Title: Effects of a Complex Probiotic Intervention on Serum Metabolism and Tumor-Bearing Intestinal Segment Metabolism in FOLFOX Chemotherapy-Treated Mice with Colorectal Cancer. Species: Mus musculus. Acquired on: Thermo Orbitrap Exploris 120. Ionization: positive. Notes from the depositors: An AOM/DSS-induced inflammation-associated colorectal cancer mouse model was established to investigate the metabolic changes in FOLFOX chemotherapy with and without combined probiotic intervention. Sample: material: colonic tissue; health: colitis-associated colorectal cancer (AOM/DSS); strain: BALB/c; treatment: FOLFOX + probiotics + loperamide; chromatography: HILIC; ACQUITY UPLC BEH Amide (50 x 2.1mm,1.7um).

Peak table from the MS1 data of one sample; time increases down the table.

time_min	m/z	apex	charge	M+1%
2.20	400.269	3.2e5	-	-
2.20	290.059	2.6e5	-	-
2.20	695.088	2.5e5	-	-
2.20	633.198	2.2e5	-	-
2.21	402.285	9.4e5	-	-
2.21	276.171	4.3e5	-	-
2.21	144.065	2.8e5	-	-
2.21	467.978	2.3e5	-	-
2.22	102.128	1.9e6	-	-
2.22	144.138	1.3e6	1	12
2.22	263.139	1.3e6	1	13
2.22	487.117	6.9e5	-	-
2.22	159.126	3.6e5	-	-
2.22	348.066	3.1e5	-	-
2.22	452.005	2.8e5	-	-
2.22	180.102	2.5e5	-	-
2.22	244.106	2.3e5	-	-
2.22	162.149	2.2e5	-	-
2.23	176.139	2.8e6	1	7
2.23	141.113	2.2e6	1	6
2.23	173.140	1.3e6	1	7
2.23	99.055	7.1e5	-	-
2.23	328.212	6.2e5	-	-
2.23	344.243	4.3e5	-	-
2.23	165.025	4.1e5	-	-
2.23	155.118	2.7e5	-	-
2.24	102.066	1.8e6	-	-
2.24	258.170	1.6e6	1	14
2.24	346.259	9.1e5	-	-
2.24	97.076	6.5e5	-	-
2.24	142.086	5.1e5	-	-
2.24	85.065	4.1e5	-	-
2.24	248.103	3.5e5	-	-
2.24	112.058	3.1e5	-	-
2.24	221.096	2.4e5	-	-
2.25	190.086	1.2e6	-	-
2.25	207.113	9.5e5	1	14
2.25	298.097	7.7e5	-	-
2.25	330.228	5.3e5	-	-
2.26	129.102	1.0e6	-	-
2.26	140.118	7.6e5	-	-
2.26	187.048	3.8e5	-	-
2.26	123.941	3.6e5	-	-
2.26	113.046	3.1e5	-	-
2.26	396.177	2.8e5	1	26
2.28	130.097	2.4e6	1	16
2.28	100.076	8.9e5	-	-
2.28	107.967	5.3e5	-	-
2.28	87.092	3.5e5	-	-
2.28	478.198	3.3e5	1	22
2.28	139.915	3.0e5	-	-
2.28	251.106	2.5e5	-	-
2.28	132.138	2.2e5	-	-
2.29	126.066	1.8e6	-	-
2.29	402.285	1.3e6	1	23
2.29	204.087	1.0e6	-	-
2.29	318.227	5.6e5	-	-
2.29	222.097	4.9e5	-	-
2.29	170.129	3.2e5	-	-
2.29	449.207	3.0e5	-	-
2.29	186.076	2.8e5	-	-
2.29	118.123	2.5e5	-	-
2.30	260.053	1.8e6	1	9
2.30	70.065	1.3e6	-	-
2.30	112.087	1.0e6	-	-
2.30	280.103	3.3e5	-	-
2.30	420.188	2.3e5	-	-
2.31	139.098	4.2e5	-	-
2.31	574.314	3.7e5	-	-
2.31	146.118	2.5e5	-	-
2.32	176.082	1.5e6	1	10
2.32	570.283	1.1e6	1	27
2.32	332.243	6.8e5	-	-
2.32	176.029	5.1e5	-	-
2.32	211.039	4.1e5	-	-
2.32	334.180	4.0e5	-	-
2.32	192.003	3.4e5	-	-
2.32	375.125	2.2e5	-	-
2.33	229.155	1.6e6	1	14
2.33	159.055	1.6e6	1	10
2.33	546.282	1.4e6	1	28
2.33	233.150	9.1e5	1	14
2.33	304.087	3.2e5	-	-
2.33	399.260	3.0e5	-	-
2.33	329.057	2.6e5	-	-
2.33	320.065	2.3e5	-	-
2.33	568.265	2.2e5	-	-
2.34	524.298	2.1e6	1	24
2.34	217.166	1.9e6	1	8
2.34	203.085	1.1e6	-	-
2.34	227.070	6.1e5	-	-
2.34	364.129	4.9e5	1	33
2.34	284.126	4.1e5	-	-
2.34	216.077	3.9e5	-	-
2.34	288.097	2.9e5	-	-
2.34	373.281	2.2e5	-	-
2.35	326.146	2.6e6	1	16
2.35	621.304	2.0e6	1	29
2.35	638.330	1.8e6	1	37
2.35	260.075	1.7e6	1	11
